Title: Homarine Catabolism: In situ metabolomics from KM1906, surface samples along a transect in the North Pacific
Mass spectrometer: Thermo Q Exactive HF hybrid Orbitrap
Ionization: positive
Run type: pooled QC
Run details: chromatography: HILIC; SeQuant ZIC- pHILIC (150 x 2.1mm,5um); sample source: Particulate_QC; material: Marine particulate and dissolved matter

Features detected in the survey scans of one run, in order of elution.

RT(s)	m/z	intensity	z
1268	94.544	6.5e4	-
1268	239.964	4.0e4	-
1269	290.269	3.5e4	-
1269	134.964	3.0e4	-
1269	85.051	3.0e4	-
1270	217.006	3.9e4	-
1270	438.998	3.9e4	-
1270	220.133	3.2e4	-
1271	178.023	2.9e4	-
1272	500.949	5.8e4	-
1272	261.006	3.4e4	-
1273	144.031	5.6e4	-
1273	297.049	4.5e4	-
1273	454.961	4.1e4	-
1273	106.038	3.3e4	-
1273	74.033	3.0e4	-
1273	243.017	3.3e4	-
1273	167.107	2.9e4	-
1274	199.054	3.1e4	-
1274	126.067	3.0e4	-
1274	123.396	3.0e4	-
1275	73.532	1.1e5	-
1276	343.154	3.0e4	-
1277	141.014	3.0e4	-
1278	215.089	7.8e4	-
1278	201.001	3.8e4	-
1278	112.076	3.0e4	-
1279	116.989	6.8e4	-
1279	236.953	3.1e4	-
1281	183.033	3.5e4	-
1282	77.039	5.6e4	-
1282	502.916	4.0e4	-
1282	218.003	3.6e4	-
1282	603.894	3.2e4	-
1283	95.546	4.5e4	-
1283	172.153	3.7e4	-
1284	302.998	3.6e4	-
1287	124.004	7.7e4	-
1287	397.971	3.3e4	-
1287	188.924	3.1e4	-
1287	230.065	3.0e4	-
1288	343.296	4.0e4	-
1288	136.997	3.6e4	-
1288	202.040	3.4e4	-
1289	227.246	5.1e4	-
1289	329.965	3.8e4	-
1290	262.050	3.2e4	-
1290	239.964	3.2e4	-
1290	104.107	3.1e4	-
1291	241.155	4.3e4	-
1291	192.954	3.7e4	-
1292	267.977	3.6e4	-
1292	177.026	3.3e4	-
1292	73.066	3.3e4	-
1293	171.138	2.9e4	-
1293	343.154	2.9e4	-
1294	95.086	5.7e4	-
1294	123.396	3.5e4	-
1295	502.915	4.2e4	-
1297	243.032	3.6e4	-
1297	343.296	3.6e4	-
1297	109.102	3.2e4	-
1299	243.017	3.4e4	-
1299	140.017	3.0e4	-
1300	73.532	1.0e5	-
1300	392.288	3.3e4	-
1303	112.062	1.8e5	-
1303	70.066	1.0e5	-
1303	262.050	4.0e4	-
1304	97.040	7.3e4	-
1304	439.995	4.2e4	-
1304	367.095	4.2e4	-
1304	183.034	3.9e4	-
1304	327.001	3.7e4	-
1304	159.022	3.5e4	-
1304	220.134	3.4e4	-
1304	219.990	3.1e4	-
1304	260.010	3.1e4	-
1304	86.097	3.0e4	-
1305	500.949	4.5e4	-
1305	159.008	4.0e4	-
1305	144.031	3.6e4	-
1305	188.923	3.2e4	-
1305	122.687	3.0e4	-
1306	498.917	3.4e4	-
1307	100.113	8.8e4	-
1307	227.248	6.3e4	-
1307	85.077	5.0e4	-
1307	123.396	3.3e4	-
1308	130.086	3.9e4	-
1308	105.034	3.4e4	-
1308	212.165	2.9e4	-
1309	124.004	9.3e4	-
1309	543.942	3.5e4	-
1309	127.076	3.3e4	-
1310	101.028	6.0e4	-
1310	208.967	3.5e4	-
1310	144.138	2.9e4	-
1311	247.961	4.2e4	-
1311	343.296	3.5e4	-
1312	96.053	3.8e4	-
1312	180.073	3.8e4	-
1312	260.009	3.8e4	-
1312	159.975	3.4e4	-
1312	225.985	3.2e4	-
1313	212.938	4.5e4	-
1313	327.001	3.8e4	-
1314	122.687	3.0e4	-
